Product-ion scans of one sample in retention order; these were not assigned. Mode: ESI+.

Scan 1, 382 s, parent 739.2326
productMz <- c(310.835, 369.068, 385.912, 429.240, 473.928, 487.545, 614.023, 625.321, 635.178, 663.272, 673.985, 693.004, 694.867, 703.215, 719.235, 720.173, 721.291, 722.270)
intensity <- c(2446, 3039, 3393, 2922, 3025, 2724, 3750, 2522, 2746, 2868, 2998, 3955, 2610, 2695, 4643, 9999, 6191, 3935)

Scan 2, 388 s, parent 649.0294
productMz <- c(338.959, 386.866, 396.826, 515.240, 555.116, 559.006, 559.368, 575.084, 579.365, 602.921, 603.193, 616.553, 627.669, 628.958, 629.306, 630.012, 630.723, 631.049)
intensity <- c(6475, 5104, 5488, 5052, 5538, 4885, 7482, 4618, 4379, 6465, 8803, 5047, 9511, 9595, 4329, 9999, 6136, 4690)

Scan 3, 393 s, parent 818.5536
productMz <- c(382.045, 411.985, 425.851, 426.852, 428.006, 664.960, 672.392, 678.549, 704.374, 704.485, 705.548, 706.519, 743.022, 782.023, 783.396, 798.058, 800.422, 801.201)
intensity <- c(1759, 9296, 2214, 1839, 6601, 2140, 3842, 2313, 9999, 2265, 6860, 2215, 2068, 1893, 1865, 2639, 4357, 4614)

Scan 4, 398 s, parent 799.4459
productMz <- c(381.980, 409.986, 410.971, 412.035)
intensity <- c(582, 9999, 1750, 1997)

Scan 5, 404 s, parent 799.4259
productMz <- c(397.044, 409.996, 410.933, 469.803, 579.012, 597.240, 643.203, 671.303, 675.239, 715.959, 718.416, 734.178, 760.147, 778.359, 780.128, 780.815, 782.207, 782.468)
intensity <- c(1191, 9999, 1200, 742, 889, 726, 992, 961, 934, 848, 820, 734, 1878, 2021, 2418, 849, 811, 1177)

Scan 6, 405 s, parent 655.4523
productMz <- c(523.141, 524.115, 525.127, 537.200, 538.145, 565.200, 577.173, 578.249, 581.099, 582.203, 583.175, 584.260, 595.250, 596.224, 597.192, 598.200, 637.202, 638.193)
intensity <- c(1110, 817, 311, 704, 431, 310, 453, 381, 257, 1438, 1033, 280, 2281, 9999, 4201, 950, 3718, 1273)

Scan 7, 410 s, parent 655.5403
productMz <- c(523.086, 524.101, 537.135, 538.164, 539.277, 551.149, 577.143, 582.160, 583.190, 595.232, 596.196, 597.151, 597.288, 598.276, 609.216, 637.230, 638.198, 639.210)
intensity <- c(1273, 1352, 1072, 690, 309, 314, 508, 1413, 1832, 1803, 9999, 4038, 456, 1152, 314, 4433, 1286, 392)

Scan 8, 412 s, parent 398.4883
productMz <- c(174.989, 181.897, 200.990, 219.803, 228.803, 238.053, 270.989, 282.022, 312.053, 316.929, 338.145, 341.053, 343.772, 353.334, 365.991, 378.929, 380.121, 388.179)
intensity <- c(1520, 5644, 3388, 1864, 2304, 3435, 1172, 5146, 3967, 3010, 1371, 6493, 5126, 2108, 4780, 6396, 9999, 1505)

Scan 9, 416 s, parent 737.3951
productMz <- c(295.179, 354.917, 411.043, 429.119, 430.205, 440.366, 461.522, 488.096, 554.960, 591.253, 605.123, 607.178, 625.190, 707.834, 718.265, 718.878, 720.328, 720.496)
intensity <- c(3144, 2771, 2676, 9999, 4960, 4348, 2954, 5707, 2883, 9975, 5185, 3957, 9618, 4780, 2822, 3554, 7104, 2715)

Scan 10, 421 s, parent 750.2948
productMz <- c(371.860, 377.963, 427.835, 473.678, 519.334, 582.585, 630.117, 641.338, 673.241, 707.494, 713.062, 716.272, 723.679, 730.183, 731.352, 732.381, 732.941, 733.368)
intensity <- c(1957, 9999, 2863, 3047, 2080, 3654, 2311, 2722, 2414, 2095, 3278, 1971, 2095, 2768, 4460, 2060, 4082, 5654)

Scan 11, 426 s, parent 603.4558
productMz <- c(202.907, 329.960, 398.069, 424.752, 441.132, 483.243, 485.944, 487.036, 503.835, 533.084, 555.028, 555.885, 557.087, 568.334, 575.118, 583.296, 584.122, 585.100)
intensity <- c(5673, 5556, 8954, 6044, 5888, 4924, 4772, 3867, 4348, 6908, 6161, 5634, 5732, 7426, 4348, 9999, 5927, 6127)

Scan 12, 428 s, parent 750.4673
productMz <- c(242.974, 376.934, 378.002, 378.912, 521.053, 632.191, 650.268, 668.454, 691.305, 704.179, 705.042, 730.323, 731.229, 732.368, 733.203, 733.403, 733.584, 734.350)
intensity <- c(3979, 2993, 9999, 5859, 2844, 4062, 4277, 3142, 2707, 2922, 3383, 7289, 5170, 4970, 6772, 3222, 3200, 3200)

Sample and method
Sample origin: Fungi
Mass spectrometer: amaZon X
Preparation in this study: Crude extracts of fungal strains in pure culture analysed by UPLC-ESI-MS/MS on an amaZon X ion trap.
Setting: root endosphere isolate
Method: UPLC-ESI-MS/MS, amaZon X
Material: crude extract of pure fungal culture
Project: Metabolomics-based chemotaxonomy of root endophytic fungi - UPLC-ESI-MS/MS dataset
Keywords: Endophytes, Fungi
